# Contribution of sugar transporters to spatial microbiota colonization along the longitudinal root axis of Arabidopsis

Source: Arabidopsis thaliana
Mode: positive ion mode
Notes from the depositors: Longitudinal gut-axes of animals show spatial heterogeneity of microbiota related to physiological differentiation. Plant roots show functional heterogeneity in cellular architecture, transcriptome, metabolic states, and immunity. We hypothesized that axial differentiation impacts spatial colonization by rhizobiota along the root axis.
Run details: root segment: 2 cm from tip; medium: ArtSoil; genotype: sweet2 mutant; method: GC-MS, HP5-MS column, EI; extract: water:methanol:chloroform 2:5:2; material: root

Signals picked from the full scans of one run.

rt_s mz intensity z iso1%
1026 169.0 3.1e3 - -
1026 256.0 2.8e3 - -
1026 383.1 2.7e3 1 35
1026 432.2 2.7e3 - -
1026 319.1 2.5e3 - -
1026 306.1 2.4e3 - -
1026 395.0 1.8e3 - -
1026 469.1 1.7e3 - -
1026 280.0 1.6e3 - -
1026 422.1 9.3e3 1 39
1026 587.3 8.1e3 1 44
1026 369.1 7.8e3 - -
1026 387.1 3.9e3 1 39
1026 497.2 3.6e3 1 35
1026 394.1 3.5e3 - -
1026 308.0 3.4e3 1 31
1026 245.0 3.0e3 - -
1026 389.1 2.6e3 1 32
1026 367.1 2.0e3 1 40
1026 240.0 1.7e3 - -
1026 433.2 3.1e3 - -
1027 182.0 1.6e3 - -
1027 218.1 5.3e3 - -
1027 158.0 2.1e3 - -
1027 258.0 1.9e3 - -
1027 102.0 1.9e3 - -
1027 140.0 1.8e3 - -
1027 172.0 1.8e3 - -
1027 170.0 1.7e3 - -
1027 325.1 1.5e4 1 35
1027 183.1 1.4e4 1 22
1027 128.1 1.3e4 - -
1027 100.0 7.4e3 - -
1027 115.0 6.2e3 - -
1027 210.1 4.6e3 - -
1027 297.1 4.1e3 1 33
1027 157.0 4.0e3 - -
1027 259.1 4.0e3 1 25
1027 154.0 3.8e3 - -
1027 488.2 3.6e3 1 36
1027 216.1 3.5e3 - -
1027 346.1 3.4e3 - -
1027 114.0 2.8e3 - -
1027 141.1 2.5e3 - -
1027 197.0 1.9e3 - -
1027 195.0 1.9e3 - -
1027 155.0 4.6e3 - -
1027 324.1 4.4e3 - -
1027 516.3 4.1e3 1 49
1027 274.1 3.7e3 - -
1027 426.2 3.2e3 1 44
1027 188.1 3.1e3 - -
1027 253.0 2.8e3 - -
1027 139.0 2.5e3 - -
1027 232.1 2.2e3 - -
1027 219.0 2.0e3 - -
1027 112.0 1.6e3 - -
1028 179.0 2.0e3 - -
1028 531.2 1.6e3 - -
1031 231.0 1.6e3 - -
1032 103.0 1.4e4 1 13
1032 335.1 5.5e3 1 34
1032 189.0 3.5e3 - -
1032 305.1 2.8e3 - -
1032 221.1 2.6e3 - -
1032 395.2 2.6e3 1 41
1032 365.2 2.4e3 - -
1032 277.1 2.0e3 - -
1032 262.1 1.8e3 - -
1032 306.0 1.6e3 - -
1032 334.1 1.1e4 - -
1032 172.1 5.9e3 - -
1032 394.2 4.9e3 - -
1032 230.0 3.1e3 - -
1032 364.1 2.9e3 - -
1032 393.1 2.7e3 - -
1032 235.0 2.4e3 1 26
1032 173.0 2.2e3 - -
1036 253.0 3.3e3 - -
1037 265.0 9.5e3 - -
1037 279.1 7.1e3 - -
1037 359.0 4.6e3 1 23
1037 206.1 3.0e3 - -
1037 189.0 1.8e3 - -
1037 533.0 1.7e3 - -
1037 235.0 1.6e3 - -
1037 326.9 1.5e4 1 30
1037 325.0 1.2e4 1 35
1037 369.1 1.2e4 1 38
1037 133.0 1.0e4 - -
1037 205.0 8.2e3 - -
1037 191.0 8.0e3 1 23
1037 489.1 7.6e3 1 44
1037 399.0 7.2e3 - -
1037 339.0 7.0e3 1 37
1037 145.1 6.3e3 - -
1037 403.0 6.2e3 1 26
1037 475.0 5.9e3 - -
1037 459.0 5.2e3 1 42
1037 505.1 5.0e3 1 34
1037 193.0 3.9e3 - -
1037 266.0 3.3e3 - -
1037 249.0 3.2e3 - -
1037 476.0 3.0e3 - -
1037 280.0 2.9e3 - -
1037 491.1 2.6e3 1 29
1037 322.9 2.5e3 - -
1037 414.0 2.2e3 - -
1037 463.0 2.1e3 1 31
1037 477.0 2.0e3 1 42
1037 563.1 1.7e3 1 51
1038 503.1 1.4e4 1 48
1038 461.0 6.4e3 1 41
1038 535.0 5.5e3 1 54
1038 413.1 3.7e3 - -
1038 400.0 3.5e3 - -
1038 384.9 3.4e3 1 36
1038 251.0 3.1e3 - -
1038 219.0 2.6e3 - -
1038 577.1 2.4e3 1 59
1038 537.0 2.4e3 1 35
1038 473.0 2.2e3 1 48
1038 353.0 1.9e3 - -
1038 518.9 1.8e3 1 48
1038 177.0 1.6e3 - -
1038 174.0 1.6e3 - -
1039 144.0 2.2e3 - -
1039 156.0 1.7e3 - -
1040 284.1 5.6e3 - -
1040 70.0 2.8e3 - -
1040 152.1 2.6e3 - -
1042 169.0 2.1e3 - -
1042 243.0 1.8e3 - -
1042 361.2 5.4e3 - -
1042 217.1 5.4e3 - -
1042 331.1 2.2e3 - -
1042 271.0 2.0e3 1 27
1042 205.0 1.6e3 - -
1043 362.1 2.3e3 - -
1043 189.0 1.6e3 - -
1043 218.1 1.1e4 1 26
1043 117.0 9.0e3 - -
1043 116.0 3.6e3 - -
1043 118.0 1.7e3 - -
1044 161.1 2.5e3 1 19
1045 71.1 4.5e3 - -
1045 99.1 2.0e3 - -
1046 85.1 4.0e3 - -
1053 203.1 3.2e3 - -
1054 98.0 2.7e3 - -
1056 205.1 2.8e3 - -
1057 319.1 2.9e3 1 35
1057 246.1 1.6e3 - -
1057 165.0 1.9e3 - -
1057 290.1 7.1e3 1 28
1057 85.0 4.4e3 - -
1057 342.1 2.0e3 - -
1061 221.1 5.5e3 - -
1062 295.0 2.7e3 - -
1062 222.0 1.9e3 - -
1063 245.0 1.5e3 - -
1065 114.0 2.4e3 - -
1066 203.0 1.9e3 - -
1068 204.1 3.9e3 - -
1069 218.0 2.2e3 - -
1069 315.1 8.9e3 1 31
1069 217.1 8.3e3 - -
1070 299.0 9.8e3 1 25
1070 129.0 3.8e3 - -
1070 157.0 1.8e3 - -
1070 387.1 7.7e3 1 26
1070 357.1 2.7e3 1 30
1070 160.0 1.9e3 - -
1070 247.1 2.8e3 1 22
1070 203.0 1.8e3 - -
1074 331.0 2.5e3 1 33
1075 129.0 5.6e3 - -
1075 471.2 2.7e3 1 33
1075 89.0 1.7e3 - -
1075 189.0 1.6e3 - -
1075 217.1 9.0e3 1 26
1075 247.1 7.2e3 1 25
1075 315.1 5.7e3 1 28
1075 157.0 3.9e3 - -
1075 204.1 3.4e3 - -
1075 314.1 2.9e3 - -
1075 101.0 2.5e3 - -
1075 160.1 5.3e3 - -
1075 357.1 4.9e3 1 37
1075 161.0 3.4e3 1 18
1075 203.0 2.4e3 - -
1075 230.0 1.7e3 - -
1075 231.0 1.6e3 - -
1075 283.0 1.5e3 - -
1079 66.9 2.0e3 - -
1081 116.0 1.9e3 - -
1081 83.0 1.8e3 - -
1081 285.2 4.2e3 - -
1081 245.0 2.5e3 1 29
1081 267.2 2.3e3 1 31
